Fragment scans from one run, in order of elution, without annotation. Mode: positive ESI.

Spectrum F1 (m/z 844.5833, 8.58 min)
{117.0886, 10}
{263.1962, 8}
{349.2570, 11}
{371.2859, 9}
{795.5421, 9}
{840.5543, 7}
{840.6166, 8}
{841.5790, 15}
{842.6138, 12}
{844.5865, 100}

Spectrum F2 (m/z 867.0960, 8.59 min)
{81.0738, 8}
{201.1392, 8}
{376.2478, 8}
{505.3417, 9}
{855.5956, 8}
{863.6406, 15}
{864.5843, 8}
{864.6315, 11}
{865.5571, 17}
{867.0887, 100}

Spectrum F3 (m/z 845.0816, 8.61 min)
{115.0751, 6}
{117.0907, 10}
{157.1305, 11}
{175.1343, 12}
{206.1369, 7}
{349.2570, 5}
{841.5818, 5}
{842.0838, 6}
{842.5825, 13}
{845.0875, 100}

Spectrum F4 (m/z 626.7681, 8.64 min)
{247.9264, 11}
{269.9412, 8}
{282.2787, 12}
{287.9491, 9}
{308.2979, 11}
{326.3066, 10}
{622.0295, 8}
{623.0322, 100}
{624.0345, 76}
{625.0385, 11}

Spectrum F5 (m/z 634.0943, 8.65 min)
{108.0872, 17}
{157.1007, 11}
{176.1049, 11}
{186.1244, 15}
{267.1796, 12}
{631.3018, 17}
{631.4431, 17}
{631.4942, 14}
{632.4554, 34}
{634.0903, 100}

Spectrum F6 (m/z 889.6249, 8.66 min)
{228.2046, 10}
{330.2258, 7}
{352.8068, 8}
{819.5237, 8}
{834.5544, 10}
{885.6786, 12}
{886.6284, 10}
{887.6299, 9}
{887.7146, 11}
{889.6268, 100}

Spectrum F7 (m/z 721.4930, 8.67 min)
{157.1229, 12}
{294.2095, 13}
{422.3343, 16}
{521.3270, 12}
{717.4891, 18}
{718.5341, 13}
{719.0201, 17}
{719.4676, 16}
{719.5220, 31}
{721.4998, 100}

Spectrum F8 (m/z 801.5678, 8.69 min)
{184.0752, 3}
{195.1497, 4}
{252.9828, 3}
{695.3848, 3}
{746.8765, 4}
{797.5515, 3}
{798.5565, 4}
{799.5724, 9}
{800.0303, 4}
{801.5693, 100}

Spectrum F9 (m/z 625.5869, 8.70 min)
{245.9362, 6}
{540.0046, 10}
{622.0291, 100}
{623.0309, 32}
{624.0328, 7}

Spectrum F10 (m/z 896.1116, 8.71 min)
{99.0784, 16}
{291.2189, 18}
{466.8564, 23}
{475.0463, 19}
{512.1490, 16}
{782.4778, 19}
{891.6318, 21}
{893.1349, 25}
{893.6368, 35}
{896.1162, 100}

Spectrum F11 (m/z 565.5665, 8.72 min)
{281.2876, 18}
{282.2772, 74}
{283.2876, 26}
{299.2961, 12}
{310.3091, 100}
{311.3158, 18}
{562.5630, 18}
{563.3448, 9}
{563.4227, 14}
{565.5739, 93}

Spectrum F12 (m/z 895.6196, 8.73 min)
{133.0882, 10}
{291.2148, 8}
{387.2549, 10}
{886.5539, 8}
{891.6156, 9}
{892.6064, 7}
{892.7286, 9}
{893.6062, 10}
{893.6497, 12}
{895.6122, 100}

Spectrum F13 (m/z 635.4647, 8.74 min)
{117.0923, 12}
{211.0944, 18}
{285.2073, 11}
{505.3054, 10}
{521.3215, 11}
{617.4571, 12}
{618.4582, 14}
{633.4512, 41}
{633.4890, 33}
{635.4587, 100}

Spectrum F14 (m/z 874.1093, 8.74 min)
{115.0767, 11}
{165.0739, 12}
{204.1519, 10}
{411.2061, 12}
{816.2022, 9}
{844.5931, 12}
{870.5570, 10}
{870.6237, 12}
{872.5961, 28}
{874.1078, 100}

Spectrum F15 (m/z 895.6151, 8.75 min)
{190.9017, 13}
{245.1625, 10}
{302.2231, 10}
{371.3713, 13}
{628.9338, 10}
{657.4883, 9}
{802.2258, 9}
{892.6472, 13}
{893.6286, 13}
{895.6151, 100}

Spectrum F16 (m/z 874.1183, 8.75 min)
{117.0887, 7}
{181.0903, 12}
{332.2196, 8}
{727.5571, 8}
{747.6611, 7}
{870.6022, 15}
{871.0681, 9}
{871.6332, 8}
{872.5937, 20}
{874.1059, 100}

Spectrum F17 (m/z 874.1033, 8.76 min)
{155.1752, 6}
{353.2480, 6}
{449.3549, 8}
{555.4186, 8}
{712.4679, 7}
{870.6799, 8}
{871.1323, 7}
{871.6081, 11}
{872.5884, 15}
{874.1006, 100}

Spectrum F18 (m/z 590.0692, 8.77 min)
{108.0837, 10}
{302.7059, 11}
{307.1888, 12}
{587.4215, 11}
{587.4853, 11}
{587.5507, 100}
{588.4171, 21}
{588.5023, 13}
{588.5494, 39}
{590.0706, 46}

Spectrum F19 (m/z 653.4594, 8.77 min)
{131.0812, 37}
{132.1025, 37}
{317.2260, 38}
{318.2237, 37}
{337.3207, 38}
{411.3564, 100}
{463.2936, 39}
{624.1569, 46}
{650.4290, 48}
{651.4677, 94}

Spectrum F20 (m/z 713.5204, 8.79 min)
{99.0796, 7}
{186.1233, 9}
{191.1300, 4}
{233.1817, 5}
{243.1539, 4}
{654.4445, 5}
{710.4657, 5}
{710.5090, 9}
{711.4914, 17}
{713.5185, 100}

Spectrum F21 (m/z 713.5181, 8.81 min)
{108.0866, 5}
{115.0754, 4}
{157.1113, 4}
{283.2631, 5}
{411.3596, 6}
{653.7837, 5}
{654.1034, 7}
{710.4985, 4}
{711.4720, 7}
{713.5162, 100}

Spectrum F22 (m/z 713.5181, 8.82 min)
{108.0850, 4}
{117.0924, 12}
{175.1333, 6}
{233.1709, 4}
{675.4489, 5}
{710.4593, 6}
{711.4594, 11}
{711.5011, 9}
{711.5850, 7}
{713.5190, 100}

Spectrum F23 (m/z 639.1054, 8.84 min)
{117.0938, 13}
{137.1003, 14}
{411.3622, 19}
{423.3686, 15}
{633.9041, 13}
{635.4626, 34}
{636.4584, 17}
{637.4051, 19}
{637.4979, 22}
{639.0986, 100}

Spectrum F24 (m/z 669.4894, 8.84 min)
{133.0861, 8}
{187.1207, 8}
{203.0920, 9}
{299.2548, 10}
{587.5724, 10}
{666.4872, 17}
{667.4591, 19}
{667.5195, 15}
{667.5503, 17}
{669.4969, 100}

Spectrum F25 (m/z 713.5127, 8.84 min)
{87.0635, 30}
{133.0991, 31}
{207.1257, 32}
{253.2569, 38}
{341.1408, 31}
{430.3067, 30}
{688.1414, 31}
{710.5501, 33}
{711.4586, 100}
{711.5231, 63}

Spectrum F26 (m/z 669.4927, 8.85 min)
{157.1254, 4}
{177.1580, 6}
{195.8026, 4}
{389.2495, 6}
{520.3289, 4}
{666.5013, 9}
{667.4305, 5}
{667.4757, 7}
{667.5178, 7}
{669.4911, 100}

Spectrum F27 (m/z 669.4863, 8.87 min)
{199.1278, 5}
{233.1758, 5}
{273.1880, 5}
{316.8722, 5}
{355.2550, 5}
{407.2945, 5}
{666.4506, 8}
{667.4837, 10}
{667.5261, 9}
{669.4896, 100}

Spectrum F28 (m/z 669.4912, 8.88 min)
{139.0746, 9}
{237.1457, 11}
{396.3675, 9}
{403.3403, 11}
{429.2751, 9}
{653.4474, 9}
{666.4785, 9}
{667.3926, 10}
{667.5126, 9}
{669.4907, 100}

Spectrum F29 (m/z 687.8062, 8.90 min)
{224.1738, 28}
{233.1799, 29}
{299.2387, 26}
{411.3737, 29}
{466.3976, 29}
{487.3381, 33}
{549.3636, 34}
{551.2914, 29}
{685.4302, 53}
{685.5062, 100}

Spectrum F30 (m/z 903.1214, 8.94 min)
{117.0921, 9}
{175.1309, 10}
{217.1782, 7}
{340.2264, 10}
{426.3870, 8}
{851.1764, 8}
{899.6042, 11}
{900.1345, 15}
{901.5997, 17}
{903.1285, 100}

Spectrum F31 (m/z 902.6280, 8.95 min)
{214.1335, 6}
{273.1963, 8}
{291.2191, 11}
{358.7474, 8}
{405.3147, 7}
{433.7435, 8}
{899.6616, 11}
{900.6796, 17}
{901.0756, 8}
{902.6329, 100}

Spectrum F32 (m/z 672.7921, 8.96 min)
{79.0651, 28}
{108.0884, 32}
{157.1225, 28}
{175.1306, 33}
{214.1411, 25}
{234.8350, 26}
{655.4963, 34}
{669.4895, 25}
{670.4884, 61}
{672.7912, 100}

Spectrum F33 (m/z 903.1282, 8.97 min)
{175.1279, 4}
{206.1318, 4}
{278.0689, 4}
{795.5339, 4}
{899.6229, 4}
{900.1404, 7}
{900.6890, 5}
{901.1426, 4}
{901.6171, 19}
{903.1292, 100}

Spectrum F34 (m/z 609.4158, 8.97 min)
{176.7894, 10}
{196.1356, 12}
{224.1738, 12}
{245.1643, 11}
{264.1870, 11}
{551.3867, 10}
{606.4639, 13}
{606.5858, 19}
{606.8201, 13}
{609.4091, 100}

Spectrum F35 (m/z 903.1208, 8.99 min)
{141.0966, 5}
{259.2316, 6}
{273.1705, 5}
{839.6367, 6}
{899.6864, 10}
{900.1440, 6}
{900.5812, 6}
{900.6357, 6}
{901.5936, 7}
{903.1263, 100}

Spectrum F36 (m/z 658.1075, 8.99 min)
{99.0799, 16}
{117.0896, 13}
{141.0991, 10}
{234.1738, 15}
{412.3622, 10}
{594.3787, 10}
{654.9703, 12}
{655.4574, 12}
{655.5019, 10}
{658.1119, 100}

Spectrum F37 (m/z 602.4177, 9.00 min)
{227.2000, 9}
{273.1878, 11}
{291.2146, 8}
{317.1678, 21}
{379.7530, 9}
{411.3597, 100}
{412.3701, 32}
{466.3141, 8}
{599.4147, 8}
{599.5366, 15}

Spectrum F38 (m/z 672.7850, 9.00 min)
{83.0502, 20}
{133.0860, 21}
{148.1245, 19}
{247.8358, 18}
{377.7528, 18}
{517.2560, 18}
{566.6052, 19}
{670.5605, 20}
{671.1297, 22}
{672.7866, 100}

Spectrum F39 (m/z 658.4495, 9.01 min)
{108.0873, 14}
{117.0896, 30}
{199.1486, 13}
{401.2408, 15}
{403.2394, 17}
{545.3897, 21}
{655.4666, 15}
{655.5084, 24}
{656.4473, 25}
{658.4423, 100}

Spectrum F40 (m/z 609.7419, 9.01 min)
{99.0777, 57}
{113.0692, 66}
{117.0962, 91}
{221.1535, 100}
{388.2707, 57}
{545.8467, 57}
{580.1183, 78}
{606.5958, 90}
{607.4031, 64}
{607.5001, 55}

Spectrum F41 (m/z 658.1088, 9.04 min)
{117.0900, 14}
{231.1796, 11}
{284.8170, 9}
{362.2347, 9}
{457.3687, 12}
{655.4841, 24}
{655.9680, 9}
{656.1323, 9}
{656.4989, 11}
{658.1099, 100}

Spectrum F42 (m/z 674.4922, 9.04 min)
{175.1314, 30}
{233.1773, 47}
{273.1894, 28}
{447.2968, 32}
{505.3263, 30}
{640.9033, 27}
{671.3729, 26}
{672.5233, 35}
{672.7838, 100}
{674.4898, 81}

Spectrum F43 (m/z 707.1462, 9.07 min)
{133.0881, 69}
{175.1293, 51}
{190.9000, 60}
{203.0496, 94}
{703.4587, 55}
{704.4844, 74}
{704.5212, 66}
{704.5767, 46}
{705.4682, 48}
{705.5133, 100}

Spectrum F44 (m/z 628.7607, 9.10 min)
{99.0823, 14}
{108.0849, 27}
{117.0893, 21}
{157.1066, 13}
{190.9029, 19}
{215.1549, 14}
{390.2473, 16}
{612.2248, 14}
{625.0462, 14}
{628.7615, 100}

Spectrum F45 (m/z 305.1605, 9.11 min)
{151.1142, 1}
{167.9885, 2}
{210.8809, 1}
{235.0913, 2}
{262.1371, 3}
{303.1034, 2}
{303.1339, 1}
{305.1570, 100}

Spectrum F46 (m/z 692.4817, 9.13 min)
{159.1218, 72}
{177.1193, 89}
{190.9064, 94}
{284.2255, 78}
{322.2286, 78}
{396.3519, 80}
{429.2868, 85}
{686.9510, 74}
{689.4576, 100}
{689.5240, 83}

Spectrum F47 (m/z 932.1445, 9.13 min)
{157.1193, 14}
{233.1739, 18}
{390.3048, 10}
{789.5019, 15}
{853.5679, 13}
{910.6198, 11}
{929.1758, 14}
{929.5624, 17}
{930.6337, 17}
{932.1431, 100}

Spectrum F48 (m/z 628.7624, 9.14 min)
{99.0803, 9}
{125.9888, 9}
{137.1079, 14}
{140.9106, 9}
{157.1212, 14}
{301.1983, 9}
{321.1802, 10}
{623.5584, 9}
{625.4810, 11}
{628.7631, 100}

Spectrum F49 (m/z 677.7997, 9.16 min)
{117.0903, 21}
{137.1061, 22}
{175.1336, 13}
{372.9987, 11}
{673.8604, 10}
{674.5055, 54}
{674.9952, 47}
{675.4414, 10}
{675.5005, 32}
{677.7917, 100}

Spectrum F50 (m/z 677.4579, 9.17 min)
{215.1517, 11}
{253.8423, 13}
{254.1772, 12}
{339.0674, 10}
{452.7119, 15}
{463.2884, 14}
{674.5027, 78}
{674.9949, 61}
{675.4858, 48}
{677.4612, 100}

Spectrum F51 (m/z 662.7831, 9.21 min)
{127.1482, 25}
{175.1356, 39}
{186.1274, 27}
{205.1435, 33}
{219.1574, 27}
{233.1773, 57}
{554.4135, 27}
{606.2878, 27}
{659.4816, 43}
{662.7799, 100}

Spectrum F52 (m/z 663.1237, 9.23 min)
{81.0311, 20}
{99.0788, 14}
{101.0963, 16}
{117.0923, 21}
{118.0940, 16}
{277.2270, 25}
{299.2905, 16}
{661.3962, 16}
{661.4836, 22}
{663.1227, 100}

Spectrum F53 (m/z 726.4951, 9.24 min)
{99.0821, 14}
{190.8940, 12}
{582.4042, 12}
{654.4449, 13}
{722.5709, 11}
{723.4388, 11}
{723.4854, 11}
{723.5704, 12}
{724.4741, 11}
{726.4924, 100}

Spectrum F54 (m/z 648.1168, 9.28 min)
{99.0790, 24}
{108.0858, 27}
{166.1248, 41}
{244.1675, 19}
{310.3203, 17}
{312.7474, 17}
{564.3848, 19}
{645.4707, 24}
{646.4470, 36}
{648.1097, 100}

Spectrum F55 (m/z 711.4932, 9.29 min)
{115.0723, 87}
{166.1247, 85}
{259.1625, 70}
{277.1429, 98}
{355.2315, 67}
{387.2731, 67}
{467.3221, 72}
{482.3820, 70}
{673.0810, 70}
{709.9744, 100}

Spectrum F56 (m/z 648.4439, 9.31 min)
{117.0911, 12}
{166.1282, 12}
{190.1345, 10}
{247.8295, 23}
{302.2164, 11}
{380.2482, 12}
{645.4870, 12}
{645.5167, 12}
{646.5087, 10}
{648.4427, 100}

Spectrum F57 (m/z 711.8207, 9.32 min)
{101.0955, 22}
{108.0885, 21}
{117.0897, 12}
{215.1529, 14}
{224.1772, 12}
{243.1584, 14}
{285.2780, 12}
{580.3932, 12}
{709.5291, 13}
{711.8218, 100}

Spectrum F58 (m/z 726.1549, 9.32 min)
{286.2852, 19}
{315.2820, 23}
{451.3049, 25}
{559.4279, 19}
{570.8179, 21}
{668.4572, 27}
{723.4006, 23}
{724.5103, 24}
{724.6498, 20}
{726.1602, 100}

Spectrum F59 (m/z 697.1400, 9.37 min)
{130.0989, 11}
{190.8998, 17}
{243.1634, 15}
{337.2286, 12}
{358.8138, 12}
{644.4288, 12}
{694.9787, 10}
{695.3985, 12}
{695.5383, 18}
{697.1428, 100}

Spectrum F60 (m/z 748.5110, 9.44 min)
{225.1758, 27}
{274.1846, 26}
{283.2645, 24}
{415.2802, 23}
{745.5004, 100}
{745.8307, 99}
{746.1613, 49}
{746.5103, 43}
{746.8278, 30}
{748.5098, 70}

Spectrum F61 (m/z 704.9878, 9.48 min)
{117.0884, 48}
{175.1523, 41}
{215.1434, 28}
{244.1690, 32}
{250.1839, 25}
{321.1771, 25}
{648.1087, 28}
{702.1613, 31}
{702.4525, 54}
{704.9962, 100}

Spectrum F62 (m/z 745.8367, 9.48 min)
{117.0908, 13}
{224.1616, 11}
{233.1661, 13}
{243.8204, 16}
{538.8117, 13}
{722.8763, 12}
{742.5530, 11}
{743.5493, 20}
{743.6246, 15}
{745.8381, 100}

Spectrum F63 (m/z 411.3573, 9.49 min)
{81.0713, 72}
{83.0883, 100}
{123.0800, 64}
{149.0988, 72}
{169.0974, 67}
{191.1846, 92}
{261.8926, 81}
{393.3307, 72}
{409.1843, 100}
{409.2549, 81}

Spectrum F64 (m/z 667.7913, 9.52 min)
{81.0310, 5}
{117.0864, 7}
{215.1482, 9}
{215.8214, 5}
{273.1900, 9}
{383.9398, 7}
{429.8058, 5}
{665.3643, 6}
{665.4070, 5}
{667.7889, 100}

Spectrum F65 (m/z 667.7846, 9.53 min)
{186.1288, 8}
{302.2020, 8}
{330.8126, 7}
{447.3368, 7}
{496.3227, 7}
{660.7971, 9}
{665.0625, 10}
{665.3173, 8}
{665.4500, 9}
{667.7851, 100}

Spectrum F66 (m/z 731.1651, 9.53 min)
{161.1174, 10}
{318.2265, 11}
{664.8715, 13}
{686.4431, 16}
{693.2046, 10}
{726.9843, 16}
{727.4900, 11}
{728.9963, 14}
{729.5611, 21}
{731.1682, 100}

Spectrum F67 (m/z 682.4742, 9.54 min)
{99.1153, 12}
{135.0239, 13}
{233.1842, 15}
{241.1057, 16}
{262.8376, 13}
{273.1828, 14}
{291.1524, 13}
{403.2477, 12}
{680.4993, 24}
{682.4678, 100}

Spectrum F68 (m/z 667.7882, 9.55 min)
{101.0976, 8}
{108.0853, 13}
{130.0967, 7}
{284.8174, 8}
{552.3570, 9}
{621.4175, 8}
{664.9691, 7}
{665.3272, 9}
{665.4991, 8}
{667.7861, 100}

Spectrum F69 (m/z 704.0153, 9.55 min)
{208.1406, 21}
{283.2637, 31}
{284.2581, 26}
{322.2219, 22}
{327.1631, 20}
{563.3710, 20}
{701.4844, 43}
{701.8003, 27}
{702.4894, 55}
{704.0195, 100}

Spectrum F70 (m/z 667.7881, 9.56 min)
{108.0851, 5}
{175.1287, 6}
{305.8701, 7}
{349.2566, 6}
{364.8014, 6}
{383.0250, 6}
{621.4110, 7}
{633.2388, 6}
{665.4402, 7}
{667.7889, 100}

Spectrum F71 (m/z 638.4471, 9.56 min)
{133.0855, 11}
{175.1303, 10}
{349.1791, 8}
{351.2121, 8}
{423.2628, 9}
{581.3910, 11}
{591.5958, 10}
{634.7594, 10}
{635.4345, 19}
{638.4462, 100}

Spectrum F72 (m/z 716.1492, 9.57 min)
{87.0453, 53}
{117.0909, 46}
{123.0300, 44}
{137.1075, 59}
{159.0005, 48}
{173.0764, 56}
{237.1534, 49}
{559.9081, 52}
{712.1585, 43}
{716.1531, 100}

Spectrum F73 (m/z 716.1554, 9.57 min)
{108.0891, 8}
{117.0918, 11}
{172.1103, 8}
{277.2215, 8}
{387.2336, 10}
{612.4088, 9}
{713.5680, 8}
{714.4922, 16}
{714.5731, 8}
{716.1531, 100}

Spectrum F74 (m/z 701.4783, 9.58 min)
{207.1355, 23}
{305.8791, 26}
{375.2275, 24}
{447.2948, 34}
{563.3662, 28}
{591.4802, 29}
{696.9521, 27}
{698.5587, 23}
{699.5637, 32}
{701.4806, 100}

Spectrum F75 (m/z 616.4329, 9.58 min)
{185.9499, 31}
{245.9333, 70}
{287.9477, 40}
{289.9452, 35}
{331.9531, 33}
{393.9659, 64}
{413.9739, 33}
{455.9860, 40}
{475.9929, 53}
{540.0068, 100}

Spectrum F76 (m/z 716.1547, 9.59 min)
{85.1070, 13}
{99.0786, 16}
{166.1215, 10}
{255.1553, 10}
{373.9153, 12}
{712.4918, 13}
{713.5027, 11}
{714.4692, 14}
{714.5751, 15}
{716.1521, 100}

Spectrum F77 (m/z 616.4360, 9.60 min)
{245.9399, 41}
{267.9412, 38}
{269.9383, 37}
{331.9533, 39}
{413.9795, 36}
{455.9858, 36}
{475.9900, 38}
{540.0062, 94}
{558.0172, 44}
{616.4289, 100}

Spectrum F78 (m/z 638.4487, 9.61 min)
{151.0851, 9}
{158.9645, 8}
{261.1301, 9}
{276.9875, 9}
{285.2758, 8}
{460.2276, 9}
{570.3782, 15}
{635.4249, 20}
{636.4405, 10}
{638.4520, 100}

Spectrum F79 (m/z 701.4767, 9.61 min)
{262.1640, 18}
{303.2627, 15}
{325.2140, 18}
{560.3721, 14}
{570.3037, 15}
{679.9547, 23}
{697.8047, 21}
{699.5349, 15}
{699.5719, 16}
{701.4780, 100}

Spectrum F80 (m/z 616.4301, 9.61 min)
{245.9349, 25}
{248.9128, 31}
{289.9484, 22}
{331.9550, 24}
{393.9682, 45}
{413.9805, 23}
{475.9974, 28}
{540.0054, 100}
{558.0106, 42}
{616.4327, 48}

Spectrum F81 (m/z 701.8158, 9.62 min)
{94.9521, 13}
{108.0859, 15}
{117.0917, 25}
{203.0558, 13}
{467.8096, 13}
{642.5833, 12}
{696.2106, 14}
{698.4091, 12}
{699.6350, 13}
{701.8164, 100}

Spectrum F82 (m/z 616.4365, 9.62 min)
{243.9375, 44}
{245.9369, 94}
{247.9320, 42}
{269.9359, 43}
{289.9431, 50}
{455.9818, 48}
{475.9948, 46}
{477.9865, 44}
{540.0096, 72}
{616.4297, 100}

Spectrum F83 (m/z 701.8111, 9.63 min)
{190.9001, 7}
{244.1708, 14}
{247.8321, 8}
{299.2964, 13}
{368.7699, 8}
{537.0231, 9}
{661.3942, 8}
{682.4584, 7}
{699.5203, 7}
{701.8132, 100}

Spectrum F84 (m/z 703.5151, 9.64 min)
{204.8813, 10}
{210.8121, 12}
{233.1780, 13}
{285.2811, 11}
{301.2034, 11}
{370.0685, 9}
{701.1306, 20}
{701.4824, 100}
{701.8119, 99}
{703.5132, 59}

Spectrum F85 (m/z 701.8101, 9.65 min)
{186.1262, 15}
{409.2698, 17}
{447.2945, 23}
{589.5869, 15}
{616.4336, 20}
{698.0267, 15}
{699.5027, 21}
{699.5558, 20}
{699.9465, 17}
{701.8186, 100}

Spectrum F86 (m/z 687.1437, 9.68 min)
{117.0897, 17}
{175.1340, 12}
{215.1497, 16}
{496.4149, 13}
{683.4754, 31}
{683.8096, 12}
{685.4428, 43}
{685.5050, 13}
{685.5515, 18}
{687.1373, 100}

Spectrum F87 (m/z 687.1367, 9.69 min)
{108.0860, 11}
{190.8985, 13}
{623.9621, 13}
{629.3829, 11}
{668.1335, 19}
{682.2548, 11}
{683.4730, 17}
{683.7980, 12}
{685.4390, 70}
{687.1312, 100}

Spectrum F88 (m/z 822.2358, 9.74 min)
{117.0924, 19}
{224.1661, 16}
{354.2344, 16}
{764.8503, 19}
{765.1795, 14}
{767.5085, 15}
{818.9082, 17}
{819.5250, 16}
{820.5955, 23}
{822.2313, 100}

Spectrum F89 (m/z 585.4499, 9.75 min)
{299.2630, 8}
{300.9356, 10}
{377.1852, 8}
{390.3164, 9}
{415.0812, 9}
{529.3757, 13}
{536.3914, 11}
{558.0071, 9}
{583.5104, 8}
{585.4489, 100}

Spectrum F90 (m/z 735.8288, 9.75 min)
{173.0799, 28}
{274.0265, 19}
{732.0369, 35}
{732.5443, 19}
{733.5078, 26}
{733.5764, 26}
{733.7310, 23}
{734.0133, 35}
{734.0519, 21}
{735.8318, 100}

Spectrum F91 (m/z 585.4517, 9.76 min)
{97.0656, 4}
{205.0665, 5}
{251.1498, 4}
{283.2666, 5}
{545.3943, 6}
{559.0950, 4}
{583.2784, 4}
{583.4187, 4}
{583.4780, 5}
{585.4453, 100}

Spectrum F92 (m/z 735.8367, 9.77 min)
{108.0901, 12}
{173.0790, 21}
{533.3404, 11}
{677.4432, 10}
{711.1838, 11}
{733.0431, 20}
{733.5292, 28}
{734.0207, 11}
{734.1744, 16}
{735.8368, 100}

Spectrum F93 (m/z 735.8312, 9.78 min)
{173.0802, 20}
{234.0371, 13}
{240.9990, 16}
{263.1852, 14}
{325.2161, 21}
{732.5282, 32}
{732.6026, 21}
{733.5256, 29}
{734.0228, 13}
{735.8336, 100}

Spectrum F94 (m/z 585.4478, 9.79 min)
{208.8869, 6}
{210.1158, 5}
{233.0937, 6}
{241.0019, 6}
{267.1635, 6}
{309.3297, 5}
{343.1381, 7}
{413.1721, 6}
{419.2222, 5}
{585.4526, 100}

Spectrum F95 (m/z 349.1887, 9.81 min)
{161.9689, 5}
{224.9433, 5}
{279.0445, 5}
{303.0868, 7}
{305.1316, 3}
{347.1555, 6}
{347.2090, 11}
{349.1871, 100}

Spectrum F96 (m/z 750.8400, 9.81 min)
{117.0931, 18}
{292.9618, 15}
{299.1413, 15}
{315.8693, 21}
{366.2222, 16}
{444.9401, 17}
{525.3383, 24}
{585.4547, 20}
{746.9251, 17}
{750.8397, 100}

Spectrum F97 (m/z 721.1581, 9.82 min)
{117.0914, 11}
{157.1236, 13}
{214.1379, 13}
{314.6928, 13}
{318.2241, 12}
{384.2619, 11}
{718.0129, 13}
{718.2350, 11}
{718.5275, 16}
{721.1578, 100}

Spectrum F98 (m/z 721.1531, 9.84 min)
{80.9474, 10}
{142.1455, 7}
{224.1679, 8}
{234.8443, 8}
{446.8191, 8}
{713.6863, 8}
{717.5661, 10}
{718.0222, 8}
{719.4875, 14}
{721.1595, 100}

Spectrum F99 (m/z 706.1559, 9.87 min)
{130.1031, 8}
{489.3069, 8}
{535.3440, 9}
{559.5181, 9}
{702.4944, 13}
{703.5132, 100}
{704.0140, 45}
{704.4127, 8}
{704.5138, 20}
{706.1501, 54}

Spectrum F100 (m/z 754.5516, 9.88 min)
{343.8265, 9}
{587.4722, 17}
{701.7889, 9}
{750.5103, 21}
{750.8465, 51}
{751.1794, 28}
{751.5030, 24}
{752.0634, 9}
{752.5765, 20}
{754.5469, 100}

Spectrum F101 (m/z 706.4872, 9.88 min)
{233.1741, 10}
{257.1778, 10}
{467.8192, 10}
{702.4790, 14}
{703.4493, 11}
{703.5132, 100}
{704.0163, 49}
{704.1829, 18}
{704.5182, 41}
{706.4805, 46}

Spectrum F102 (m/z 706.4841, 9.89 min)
{192.0913, 13}
{217.1036, 16}
{305.8701, 11}
{408.9607, 11}
{702.5270, 13}
{703.5124, 66}
{704.0184, 100}
{704.5201, 47}
{704.5646, 16}
{706.4790, 99}

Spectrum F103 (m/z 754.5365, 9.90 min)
{211.0676, 29}
{327.1606, 37}
{587.4958, 34}
{706.8335, 42}
{750.4942, 42}
{750.8439, 86}
{751.1761, 100}
{751.5075, 33}
{751.8574, 42}
{752.1890, 33}

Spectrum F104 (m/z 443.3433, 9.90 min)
{107.9657, 66}
{137.0574, 66}
{158.9841, 71}
{194.0527, 68}
{253.1055, 55}
{314.8481, 53}
{317.9971, 63}
{326.9594, 68}
{424.9837, 87}
{441.3036, 100}

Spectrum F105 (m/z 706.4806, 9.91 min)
{333.0092, 8}
{429.2872, 8}
{510.3301, 8}
{687.1306, 11}
{703.5145, 66}
{703.9637, 14}
{704.0192, 64}
{704.5101, 46}
{704.8177, 12}
{706.4852, 100}

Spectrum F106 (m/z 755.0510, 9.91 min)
{157.1044, 27}
{328.2531, 16}
{355.2535, 16}
{539.4360, 16}
{706.1579, 16}
{751.1885, 20}
{751.5121, 35}
{751.8196, 24}
{753.5254, 22}
{755.0506, 100}

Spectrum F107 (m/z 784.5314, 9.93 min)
{201.0354, 13}
{261.1415, 13}
{283.1876, 11}
{621.4002, 11}
{739.5615, 10}
{750.2355, 10}
{780.5717, 11}
{782.5131, 15}
{782.5563, 22}
{784.5366, 100}

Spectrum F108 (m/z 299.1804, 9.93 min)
{80.9427, 7}
{102.0873, 10}
{129.9962, 10}
{140.1072, 7}
{162.9038, 8}
{178.1191, 9}
{186.1021, 8}
{221.1200, 6}
{284.0672, 7}
{299.1836, 100}

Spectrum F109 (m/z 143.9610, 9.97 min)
{102.0662, 7}
{115.9629, 11}
{116.9690, 8}
{121.9665, 100}
{131.9617, 8}
{132.9687, 6}

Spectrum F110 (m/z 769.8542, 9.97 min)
{86.1032, 11}
{115.9590, 10}
{343.8623, 10}
{467.5665, 10}
{511.3393, 11}
{728.4687, 11}
{750.8450, 10}
{755.5104, 12}
{768.1820, 14}
{769.8555, 100}

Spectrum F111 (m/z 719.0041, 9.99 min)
{431.3657, 30}
{495.2717, 33}
{547.8821, 31}
{551.3239, 39}
{608.4355, 31}
{663.4639, 55}
{674.7097, 36}
{700.9627, 31}
{716.4849, 41}
{718.9982, 100}

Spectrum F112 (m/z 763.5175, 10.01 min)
{101.0705, 100}
{102.1305, 11}
{116.0779, 10}
{465.7908, 10}
{467.3201, 9}
{706.4814, 15}
{707.1534, 12}
{719.9833, 10}
{761.2052, 13}
{763.5066, 15}

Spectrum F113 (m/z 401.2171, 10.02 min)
{147.1244, 13}
{174.0544, 10}
{191.1411, 10}
{268.9203, 10}
{327.1505, 18}
{346.9985, 10}
{352.6801, 30}
{353.1815, 15}
{354.6801, 22}
{399.3075, 100}

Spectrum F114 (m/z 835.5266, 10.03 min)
{173.0781, 100}
{174.0784, 8}
{291.2196, 6}
{611.4048, 5}
{831.8961, 10}
{832.2280, 10}
{832.8986, 14}
{833.0911, 5}
{833.2277, 11}
{833.5677, 9}

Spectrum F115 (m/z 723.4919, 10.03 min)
{495.2710, 9}
{551.3237, 6}
{607.3844, 7}
{663.4554, 11}
{685.4355, 100}
{686.4374, 32}
{687.4397, 5}
{720.8242, 6}
{721.1563, 13}
{721.4917, 11}

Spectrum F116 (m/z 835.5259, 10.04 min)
{171.0607, 5}
{173.0784, 100}
{467.2953, 6}
{612.3868, 5}
{614.4070, 6}
{685.4272, 6}
{831.5630, 7}
{832.5455, 9}
{832.8904, 14}
{833.2232, 10}

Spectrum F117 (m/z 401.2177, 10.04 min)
{115.9647, 6}
{163.1113, 6}
{184.8889, 7}
{219.0835, 5}
{228.9097, 5}
{326.6519, 5}
{341.1723, 5}
{352.6811, 13}
{399.2053, 6}
{399.3099, 100}

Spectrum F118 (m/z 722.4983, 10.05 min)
{439.2024, 8}
{551.3355, 6}
{663.4548, 8}
{664.4542, 9}
{685.4363, 100}
{686.4371, 27}
{720.8231, 21}
